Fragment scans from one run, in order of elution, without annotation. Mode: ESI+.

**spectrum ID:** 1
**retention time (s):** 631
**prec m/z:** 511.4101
81.0389/2
102.0647/2
129.0548/2
132.0569/2
136.0161/3
207.0819/2
236.1220/2
238.1668/5
248.1527/2
254.2315/2
256.2490/8
257.2516/2
271.2683/2
279.1371/2
283.2501/10
311.2796/2
327.1311/2
356.3824/9
508.5790/8
509.2585/5
509.5909/2
511.4092/100

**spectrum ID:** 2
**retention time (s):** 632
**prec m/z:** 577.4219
81.0411/2
95.0573/1
109.0738/1
135.0937/1
137.1105/2
145.0791/1
149.0355/1
149.1110/1
157.0799/1
163.0550/4
173.0762/1
217.1060/1
321.1719/6
322.1760/1
323.1882/1
325.2039/4
339.1842/7
340.1894/2
574.4562/1
575.4092/2
575.4548/2
577.4211/100

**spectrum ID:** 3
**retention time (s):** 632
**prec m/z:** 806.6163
333.1599/1
381.1850/1
482.3239/1
499.3347/1
614.5516/1
738.5693/4
739.5717/2
740.5924/1
803.5742/1
804.6275/1
804.6968/1
806.6155/100

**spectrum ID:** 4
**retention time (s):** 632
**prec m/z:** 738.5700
146.9873/2
315.1844/6
316.1872/2
333.1952/3
358.3012/21
359.3047/6
360.3163/3
407.2745/2
408.2828/5
482.3235/26
483.3269/8
484.3206/2
614.5488/31
615.5538/12
616.5543/3
663.5314/2
664.5286/4
735.5259/2
736.5201/2
738.5699/100

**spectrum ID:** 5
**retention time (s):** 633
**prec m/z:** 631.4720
327.2206/100
328.2241/23
428.3694/8
560.4982/5
628.4998/12
628.5336/9
629.5033/12

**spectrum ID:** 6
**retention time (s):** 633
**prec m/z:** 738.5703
315.1846/6
333.1945/4
358.3006/21
359.3041/6
360.3142/2
407.2772/3
408.2857/3
409.2818/1
482.3228/27
483.3268/8
484.3256/2
614.5479/33
615.5499/13
616.5545/3
663.5291/3
664.5331/6
665.5342/2
735.5535/2
738.5701/100

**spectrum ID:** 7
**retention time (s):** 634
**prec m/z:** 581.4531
145.0798/2
264.2554/1
282.2711/2
323.1857/3
324.1986/2
324.2168/2
325.2034/19
326.2086/4
327.1814/3
327.2194/5
330.2724/1
419.3170/1
495.4163/3
537.4571/2
578.4249/10
578.4871/3
578.5859/2
578.6531/2
579.2844/2
579.3506/2
579.4388/30
581.4536/100

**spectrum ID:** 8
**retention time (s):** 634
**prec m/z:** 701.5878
83.0574/28
95.0583/18
97.0735/80
147.0943/42
149.1117/37
159.0956/32
161.1130/36
163.1289/19
175.1275/21
201.1490/27
203.1629/26
215.1652/25
229.1816/17
237.1342/21
255.1992/87
256.2023/23
297.2469/19
311.2618/100
409.3765/71
410.3750/20
698.5232/23
699.5215/19

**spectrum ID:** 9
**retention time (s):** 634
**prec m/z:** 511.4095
85.0003/10
95.0575/5
123.0181/8
173.1152/5
193.0621/5
205.0631/7
223.0758/5
237.0947/6
249.1015/7
254.2347/5
256.2517/19
257.2527/5
274.2617/6
283.2499/20
284.2540/11
311.2871/5
338.3728/5
356.3819/33
508.5793/14
509.2669/11
509.5820/11
511.4126/100

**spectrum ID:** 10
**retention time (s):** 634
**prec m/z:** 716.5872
150.0367/9
168.0489/19
336.3169/100
337.3209/24
369.3442/6
460.3407/19
592.5660/5
713.5410/6
714.5507/4

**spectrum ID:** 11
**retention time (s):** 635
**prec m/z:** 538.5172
252.2545/11
264.2556/100
265.2591/19
282.2677/15

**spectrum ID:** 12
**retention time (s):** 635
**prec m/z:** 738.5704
315.1833/14
316.1846/3
331.1778/2
333.1913/5
358.3003/18
359.3022/6
360.3170/3
407.2777/3
408.2813/3
482.3253/28
483.3257/4
614.5464/33
615.5497/12
616.5546/4
663.5251/3
664.5341/6
723.5729/3
735.4812/2
735.5286/4
736.5580/3
736.6282/3
738.5693/100

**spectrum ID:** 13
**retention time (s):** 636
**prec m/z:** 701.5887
83.0576/22
97.0737/100
109.0756/18
121.0777/23
123.0933/21
135.0945/20
147.0939/39
149.1116/33
159.0947/24
161.1126/29
173.1124/19
175.1290/29
201.1485/31
203.1621/39
215.1624/25
229.1786/24
255.1972/61
311.2635/70
312.2668/18
409.3772/65
410.3810/28
699.5149/30

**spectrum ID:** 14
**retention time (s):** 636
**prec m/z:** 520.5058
252.2547/10
264.2557/100
265.2601/19
282.2660/14

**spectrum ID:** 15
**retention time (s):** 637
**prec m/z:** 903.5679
503.2412/10
504.2458/4
521.2502/6
537.2479/19
538.2545/38
539.2573/12
565.2431/34
566.2478/16
581.2781/10
582.2784/5
606.2495/6
607.2520/16
608.2572/8
624.2586/7
625.2656/100
626.2690/36
627.2740/7
885.5583/26
886.5628/14
887.5644/7
903.5693/94

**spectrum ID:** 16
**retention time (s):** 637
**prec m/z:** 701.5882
95.0583/27
97.0733/100
121.0765/30
147.0945/70
159.0957/33
161.1122/34
163.1281/31
173.1134/25
175.1288/33
187.1292/31
189.1449/24
203.1627/31
215.1642/26
229.1806/27
255.1974/92
295.1056/38
297.2481/36
311.2629/64
319.1759/25
409.3762/66
410.3793/39
699.5229/34

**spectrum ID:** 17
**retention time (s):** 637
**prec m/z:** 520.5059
95.0585/7
151.0582/4
186.1139/5
252.2534/13
264.2563/100
265.2605/10
267.1600/6
267.1975/6
282.2689/13
351.1774/4
463.2247/4
502.4894/7
517.3657/6
518.4191/7
518.4497/6
520.4995/5

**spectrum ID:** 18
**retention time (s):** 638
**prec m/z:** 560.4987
121.0761/4
135.0547/4
147.0941/6
175.0904/7
196.0755/25
302.2705/5
303.1831/8
303.2128/4
430.3367/13
431.3358/9
435.3376/11
513.4352/4
557.4514/100
558.4545/68
558.5189/18

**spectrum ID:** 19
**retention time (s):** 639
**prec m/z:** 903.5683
503.2407/13
521.2545/8
537.2466/15
538.2534/32
539.2538/6
565.2482/29
566.2476/17
567.2474/6
581.2784/21
606.2488/13
607.2579/22
608.2583/8
624.2590/7
625.2656/100
626.2672/37
627.2775/9
885.5641/32
886.5626/9
887.5708/7
901.6021/8
901.6403/7
903.5699/82

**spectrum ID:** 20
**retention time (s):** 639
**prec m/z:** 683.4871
339.2235/5
360.2796/13
361.2823/4
383.2470/8
399.2440/35
400.2496/10
424.2804/29
425.2842/12
616.5278/25
617.5272/9
618.5288/4
623.4619/4
680.5275/100
681.5297/44
683.4873/40

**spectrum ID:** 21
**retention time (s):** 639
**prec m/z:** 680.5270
339.2222/3
360.2799/12
361.2820/2
362.2929/2
383.2437/3
399.2447/17
400.2484/4
424.2819/30
425.2829/6
426.2786/3
427.2365/2
515.4375/2
545.4855/3
616.5273/27
617.5355/8
618.5361/2
677.4066/1
677.4520/1
677.5237/3
678.4763/2
678.5250/5
680.5285/100

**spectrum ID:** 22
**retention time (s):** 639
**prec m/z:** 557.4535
119.0219/3
135.0567/5
135.0987/2
145.0809/2
151.0514/3
153.0299/2
159.0978/2
176.0715/2
223.0472/2
253.2329/2
299.1871/4
300.2201/4
301.1985/4
302.2737/7
303.1823/4
334.2793/2
389.3002/2
417.3259/3
430.3379/6
431.3336/2
555.4349/20
557.4515/100

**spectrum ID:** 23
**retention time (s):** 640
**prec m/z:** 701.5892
83.0576/44
97.0733/100
109.0750/36
121.0768/31
135.0937/24
147.0954/49
149.1114/52
159.0966/32
161.1116/57
163.1265/22
175.1283/34
187.1302/24
189.1475/24
201.1461/34
203.1625/47
229.1794/26
255.1985/80
295.1038/43
297.2484/23
311.2622/75
319.1801/36
409.3791/72

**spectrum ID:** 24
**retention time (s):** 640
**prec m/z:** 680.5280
325.1587/2
349.1995/2
360.2784/12
361.2871/5
362.2927/3
399.2456/5
422.2967/2
424.2832/29
425.2847/10
426.2825/2
515.4421/3
545.4857/3
610.4897/2
613.5350/2
616.5278/34
617.5286/8
618.5434/3
677.4528/4
677.5308/6
678.4667/2
678.5300/3
680.5293/100

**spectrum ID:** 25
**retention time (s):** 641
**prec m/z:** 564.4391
196.0770/100
197.0806/7
264.2199/4
309.2811/5
564.4398/53

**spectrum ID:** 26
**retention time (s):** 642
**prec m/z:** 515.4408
84.9991/7
109.0412/4
121.0798/4
139.0491/5
228.2171/6
253.1290/3
256.2506/16
257.2534/4
283.2527/18
284.2537/4
285.2116/4
512.5063/11
513.2948/6
513.4247/55
513.5065/3
515.4427/100

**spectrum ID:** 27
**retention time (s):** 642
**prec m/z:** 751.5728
97.0742/1
187.0934/1
195.0973/1
197.0593/1
205.1803/1
274.1737/1
347.2113/1
355.1930/1
361.2676/1
367.2026/1
373.1948/1
382.3499/1
383.3607/2
384.3668/1
469.3197/1
515.4424/1
685.5366/1
709.5180/1
748.5237/1
748.5927/2
749.5723/5
751.5718/100

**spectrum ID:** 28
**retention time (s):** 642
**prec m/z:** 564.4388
81.0397/7
119.0597/6
147.1012/6
179.0385/6
196.0772/100
197.0780/17
221.1412/6
223.0750/6
237.0998/11
264.2219/26
267.2573/7
282.2673/16
292.2514/7
307.1908/6
309.2797/11
309.3189/8
310.2977/21
561.3423/9
561.4722/21
562.4378/10
562.4820/14
564.4410/69

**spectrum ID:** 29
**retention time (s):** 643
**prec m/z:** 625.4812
99.0181/4
477.9822/8
540.0043/13
558.0142/6
565.4575/9
566.4652/5
622.0297/100
623.0317/31
623.4636/4
625.4797/86

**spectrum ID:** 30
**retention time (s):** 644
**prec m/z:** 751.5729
147.0974/1
149.1109/2
161.1149/1
184.0569/2
215.1659/1
277.1259/2
321.3086/2
361.2628/3
367.2071/2
383.3587/5
384.3664/3
389.2927/2
582.4723/1
597.4455/2
705.5182/2
709.5135/2
710.5268/2
748.5570/5
748.6050/4
749.5086/3
749.5773/12
751.5712/100

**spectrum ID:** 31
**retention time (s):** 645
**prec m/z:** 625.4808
455.9839/5
477.9833/6
540.0034/14
558.0130/7
559.4655/4
565.4546/5
622.0292/100
623.0296/28
623.4678/5
625.4818/51

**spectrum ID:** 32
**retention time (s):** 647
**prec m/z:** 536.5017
81.0417/9
85.0740/10
95.0572/25
113.0709/23
121.0786/12
133.0793/10
165.1075/16
193.0645/10
217.1832/21
235.1929/13
236.2037/9
253.2016/100
254.2079/33
264.2600/13
280.2488/20
282.2655/35
299.2936/20
300.3102/14
445.2766/10
491.4448/9
533.3264/11
533.4575/11

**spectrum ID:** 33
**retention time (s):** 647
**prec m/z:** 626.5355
84.9981/14
99.0167/7
135.0936/2
144.0801/6
239.2215/3
297.1953/5
299.1877/2
311.2108/10
312.2099/2
369.2335/6
428.3696/3
456.9872/3
559.4701/3
567.4746/3
569.4851/3
623.0316/15
623.4711/5
623.5140/4
624.0322/8
624.4609/3
624.5204/23
626.5359/100

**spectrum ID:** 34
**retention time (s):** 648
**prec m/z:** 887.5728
531.2368/10
532.2409/4
549.2477/7
559.2330/6
591.2595/100
592.2625/41
593.2671/8
608.2635/15
609.2706/47
610.2734/19
869.5637/11
870.5637/7
885.5565/11
887.5724/24

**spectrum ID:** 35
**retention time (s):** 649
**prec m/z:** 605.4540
69.0393/1
123.0913/1
186.1262/1
219.1932/1
224.1085/2
321.1722/9
322.1779/2
323.1815/1
327.2238/1
339.1820/2
340.1877/1
347.2497/1
348.2786/4
349.1468/1
350.2698/1
602.4796/1
602.5571/4
603.3391/1
603.4037/1
603.4963/4
603.5614/1
605.4535/100

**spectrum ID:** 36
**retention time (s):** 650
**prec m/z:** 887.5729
531.2370/11
532.2404/4
549.2463/7
559.2319/9
591.2593/100
592.2625/40
593.2653/8
608.2620/14
609.2707/44
610.2742/18
611.2781/4
869.5623/10
870.5641/6
887.5730/26

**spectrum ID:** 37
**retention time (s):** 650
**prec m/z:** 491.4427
81.0044/5
85.0724/7
91.0264/4
95.0583/8
113.0707/12
133.0781/5
147.0937/6
151.0906/17
165.1077/32
166.1107/5
179.1258/9
217.1806/5
235.1908/100
236.1937/18
249.1701/4
253.2024/20

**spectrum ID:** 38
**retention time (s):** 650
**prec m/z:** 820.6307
184.0523/2
333.1608/1
349.1532/3
383.3517/1
635.5490/1
753.5624/1
759.5317/2
760.5449/1
817.5950/2
818.6148/2
820.6313/100

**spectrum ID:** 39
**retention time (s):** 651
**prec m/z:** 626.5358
84.9990/16
95.0575/2
99.0162/4
123.0927/4
135.0940/3
144.0786/5
189.1457/3
191.1617/2
239.2219/2
257.2328/3
283.1791/2
297.1923/4
311.2114/12
370.2867/4
371.2481/3
541.0130/2
623.0309/12
623.4644/3
623.5135/2
624.0385/3
624.5177/18
626.5366/100

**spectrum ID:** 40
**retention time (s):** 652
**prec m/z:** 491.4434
95.0566/4
97.0380/4
113.0704/5
147.0943/5
151.0908/10
165.1075/18
166.1112/6
179.1245/7
235.1909/100
236.1937/16
253.2028/15

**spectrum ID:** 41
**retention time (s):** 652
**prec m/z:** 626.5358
84.9999/20
99.0168/6
123.0932/4
209.1744/3
239.2251/2
297.1946/5
311.2123/11
312.2150/3
371.2482/3
428.3705/6
541.0098/3
559.4651/3
562.5134/2
565.4561/3
567.4635/3
568.4713/3
623.0330/28
623.4572/2
623.5010/3
624.0362/7
624.5198/21
626.5364/100

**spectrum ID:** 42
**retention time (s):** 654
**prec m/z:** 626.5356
85.0007/13
99.0174/11
144.0792/6
209.1760/4
257.2336/4
297.1891/5
311.2098/15
343.2201/3
368.2563/3
371.2520/4
428.3684/4
541.0095/5
557.4503/3
559.4572/3
565.4570/4
567.4659/3
623.0331/23
623.4650/6
623.5046/6
624.0286/8
624.5205/23
626.5348/100

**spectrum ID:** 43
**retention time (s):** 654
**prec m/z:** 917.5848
243.1445/6
551.2621/100
552.2686/55
553.2663/21
560.1971/12
561.2156/10
579.2527/12
607.2491/10
608.2547/7
638.2770/6
639.2845/50
640.2917/15
641.2537/21
642.2646/15
691.3059/6
830.5754/7
885.5608/7
886.5543/11
914.6567/10
915.5402/10
915.6581/13
917.5848/61

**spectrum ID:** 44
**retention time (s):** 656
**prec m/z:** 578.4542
196.0770/100
197.0801/10
578.4537/64

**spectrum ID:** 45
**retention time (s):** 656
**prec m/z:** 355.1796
183.0455/15
187.0189/8
205.1070/7
223.0830/5
277.1683/5
353.1613/17
355.1804/100

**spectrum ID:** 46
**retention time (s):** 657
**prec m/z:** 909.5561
537.2263/23
538.2287/5
555.2401/14
556.2410/8
581.2198/11
587.2628/15
599.2272/4
613.2396/12
614.2503/7
631.2513/100
632.2581/34
633.2606/10
909.5564/74

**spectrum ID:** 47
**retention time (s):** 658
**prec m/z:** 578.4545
196.0768/100
197.0804/9
578.4543/53

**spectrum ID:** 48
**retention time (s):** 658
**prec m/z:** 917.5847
480.2451/4
503.2396/7
521.2509/6
552.2718/15
565.2463/11
566.2476/4
579.2609/34
580.2631/19
581.2676/5
606.2518/7
607.2547/30
608.2570/10
638.2739/4
639.2825/71
640.2854/31
641.2883/6
799.5569/8
800.5623/6
885.5580/42
886.5611/31
887.5659/11
917.5847/100

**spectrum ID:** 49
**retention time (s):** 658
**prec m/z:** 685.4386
293.1964/1
301.0872/1
311.2650/1
327.2229/1
343.2220/1
355.1760/1
682.5405/1
682.5892/2
683.2734/1
683.4722/1
683.5334/1
683.6008/3
685.4367/100

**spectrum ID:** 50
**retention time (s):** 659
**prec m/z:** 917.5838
503.2412/11
521.2512/8
552.2706/13
553.2758/6
565.2416/15
566.2477/5
579.2595/43
580.2632/20
581.2661/6
606.2470/8
607.2534/30
608.2559/13
639.2811/74
640.2850/31
641.2872/8
799.5547/10
800.5565/5
858.5651/4
885.5565/44
886.5610/30
887.5611/8
917.5836/100

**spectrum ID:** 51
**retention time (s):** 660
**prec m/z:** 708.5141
439.2008/15
495.2620/84
496.2663/29
551.3265/100
552.3286/35
553.3337/11
607.3905/94
608.3938/41
609.3994/10
663.4544/77
664.4574/39
665.4641/8
708.5140/4

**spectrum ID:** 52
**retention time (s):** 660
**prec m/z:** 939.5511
525.2080/7
543.2206/5
555.1857/11
556.1911/9
557.1897/5
574.2405/5
601.2295/100
602.2332/52
603.2325/25
604.2288/8
628.2155/11
629.2245/31
630.2307/17
631.2247/6
660.2438/15
661.2537/9
662.2541/6
663.2537/5
879.5300/10
880.5297/7
939.5527/9

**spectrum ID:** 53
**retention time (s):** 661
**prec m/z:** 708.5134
439.1984/15
440.2033/5
495.2629/90
496.2666/31
497.2686/6
551.3266/100
552.3288/37
553.3325/8
607.3907/98
608.3943/40
609.3976/8
663.4551/87
664.4578/41
665.4596/11

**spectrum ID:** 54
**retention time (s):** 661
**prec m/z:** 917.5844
503.2412/9
521.2507/9
552.2747/19
565.2415/15
566.2501/6
579.2592/48
580.2637/19
581.2662/5
593.2401/10
606.2460/5
607.2537/32
608.2557/8
639.2811/80
640.2870/27
641.2873/6
643.2809/7
685.4309/5
799.5530/9
885.5593/38
886.5635/27
887.5621/7
917.5836/100

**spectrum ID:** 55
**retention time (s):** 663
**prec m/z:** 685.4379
685.4376/100

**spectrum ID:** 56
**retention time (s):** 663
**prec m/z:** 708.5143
439.1975/12
440.2021/4
495.2635/81
496.2675/27
497.2708/5
551.3267/100
552.3310/38
553.3335/8
607.3911/97
608.3942/43
609.3976/8
663.4536/77
664.4579/36
665.4610/9

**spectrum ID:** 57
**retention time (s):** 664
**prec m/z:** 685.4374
685.4371/100
685.5602/1

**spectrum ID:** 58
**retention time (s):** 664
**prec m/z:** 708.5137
439.1973/18
495.2630/75
496.2681/29
497.2677/5
551.3263/100
552.3301/33
553.3358/8
554.3368/4
607.3897/97
608.3935/42
609.3988/9
639.5011/5
663.4543/75
664.4559/29
665.4635/6
708.5175/6

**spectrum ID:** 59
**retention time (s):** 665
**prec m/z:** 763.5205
101.0442/100
102.0479/8
102.1013/11
369.3428/5
377.2204/6
378.2277/11
760.6060/19
761.6007/18

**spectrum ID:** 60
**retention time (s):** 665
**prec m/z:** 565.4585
93.0411/10
107.0586/8
123.0559/6
149.1099/7
159.0986/6
161.1126/11
173.1127/6
199.1291/5
213.1494/8
264.2209/18
282.2656/7
309.2095/100
309.2802/14
310.2095/30
310.2959/9
520.4630/11
547.4377/5
562.5461/5
563.3059/6
563.3699/6
563.4455/27
565.4534/24

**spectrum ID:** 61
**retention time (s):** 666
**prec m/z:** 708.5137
365.2982/4
439.1942/15
495.2621/75
496.2655/34
551.3254/100
552.3275/45
553.3348/12
607.3917/92
608.3950/30
609.4006/5
639.4962/38
640.4992/8
641.5065/4
663.4528/81
664.4557/35
665.4537/6
705.5119/8
706.5692/4

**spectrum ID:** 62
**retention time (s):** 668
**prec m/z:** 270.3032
83.0562/3
97.0725/4
100.0870/4
102.0989/3
109.0743/2
147.0952/3
160.1022/3
184.1893/5
186.2031/37
187.2065/9
226.2366/12
227.2463/3
254.2328/2
270.3027/100

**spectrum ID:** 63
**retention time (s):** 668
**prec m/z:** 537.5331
281.2829/15
282.2665/100
283.2701/19
299.2946/20

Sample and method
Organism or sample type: Sarcophyton glaucum
Mass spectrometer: maXis
Extract: dichloromethane-methanol (1:1)
Method: C18 reverse phase, ESI positive, maXis
Material: soft coral, dried
Setting: marine, 5-30 m depth
Data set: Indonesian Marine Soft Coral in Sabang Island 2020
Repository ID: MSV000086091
